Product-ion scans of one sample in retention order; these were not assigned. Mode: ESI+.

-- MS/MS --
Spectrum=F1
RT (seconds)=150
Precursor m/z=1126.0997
        mz         RA
   126.001         11
   136.085          9
   144.076          8
   146.058         11
   170.065         10
   188.070         32
   189.070         10
   205.097        100
   206.103         18
   747.395          8
   855.367          8
   857.491          8
   922.011         27
  1040.261         11

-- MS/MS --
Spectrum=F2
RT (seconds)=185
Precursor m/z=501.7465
        mz         RA
   138.074         17
   190.080         19
   217.083         65
   243.132         17
   244.089         18
   245.077        100
   246.075         20
   285.156         19
   314.133         16
   327.097         14
   345.228         16
   359.187         19
   360.661         15
   416.268         27

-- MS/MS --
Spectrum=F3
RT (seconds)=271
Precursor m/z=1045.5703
        mz         RA
   478.262        100
   479.261         47
   480.271         14
   496.274         92
   497.276         39
   498.285         16
   514.281         99
   515.285         37
   520.263         13
   532.295         76
   533.299         16
   534.295         13
   536.269         26
  1045.571         12

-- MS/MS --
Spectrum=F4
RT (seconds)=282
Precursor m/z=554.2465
        mz         RA
   111.999          5
   134.095          4
   167.071          4
   198.133          5
   264.145          5
   284.264          5
   337.247          4
   500.223          6
   501.212          4
   518.227          6
   519.236          5
   536.235          9
   537.246          5
   554.244        100

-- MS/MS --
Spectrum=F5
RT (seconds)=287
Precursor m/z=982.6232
        mz         RA
   337.252         21
   338.258         11
   462.268        100
   463.269         20
   464.271         18
   480.277         56
   481.276         35
   482.277         17
   498.287         55
   499.291         25
   500.287         10
   501.304          9
   516.296         44
   517.299         12

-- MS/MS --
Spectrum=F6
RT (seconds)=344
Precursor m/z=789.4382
        mz         RA
   102.055         10
   102.071          9
   255.218          9
   318.061         12
   331.063         18
   332.065         16
   513.221          9
   542.956         12
   548.757          9
   557.730          9
   594.328          9
   774.527         10
   778.327         10
   789.440        100

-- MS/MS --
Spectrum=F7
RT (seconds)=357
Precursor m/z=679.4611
        mz         RA
    86.099         23
   105.073         15
   129.889         11
   135.117         11
   136.981         14
   250.106         11
   278.088         11
   285.214         11
   371.233         11
   408.739         11
   534.720         11
   634.149         11
   676.808         16
   679.462        100

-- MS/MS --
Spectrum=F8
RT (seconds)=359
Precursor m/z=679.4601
        mz         RA
   130.084          8
   141.111          8
   159.031          8
   181.173          8
   226.189          8
   230.065          8
   254.162          8
   264.142          8
   311.161          8
   373.308          9
   406.251         10
   568.039         10
   626.583          8
   679.457        100

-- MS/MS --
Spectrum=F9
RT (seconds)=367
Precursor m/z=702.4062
        mz         RA
   156.079         10
   217.095         11
   229.160         17
   244.153         11
   269.274         13
   333.178        100
   334.185         20
   430.222         11
   474.270         13
   505.307         11
   587.341         15
   588.333         16
   699.353         14
   700.356         12

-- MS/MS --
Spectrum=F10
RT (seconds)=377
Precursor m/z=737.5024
        mz         RA
   110.072         11
   118.101         12
   245.073         12
   268.170         11
   277.117         12
   336.213         11
   339.173         13
   383.193         11
   427.205         13
   445.155         12
   453.033         11
   489.020         14
   631.869         12
   737.497        100

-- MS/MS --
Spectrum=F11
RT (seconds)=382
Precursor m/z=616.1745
        mz         RA
   132.034          7
   166.063          8
   173.107          8
   184.071         11
   288.131          7
   427.369          7
   457.227          8
   481.540          7
   557.165         31
   558.165         24
   559.160          9
   613.964          8
   614.190         13
   616.173        100

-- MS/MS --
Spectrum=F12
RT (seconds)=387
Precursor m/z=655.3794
        mz         RA
   191.180          6
   201.099          6
   217.029          9
   228.190          6
   332.240          5
   338.107          8
   385.352          6
   467.188          5
   543.271          6
   558.159          6
   614.183         15
   616.175        100
   617.176         44
   618.192          8

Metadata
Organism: Mus musculus
Acquired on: maXis
Sex: female
Genotype: germ free
Health: healthy
Extract: ethanol-water (9:1)
Method: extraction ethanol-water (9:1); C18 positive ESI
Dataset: 3D Germ Free and Specific Pathogen Free Mice
Repository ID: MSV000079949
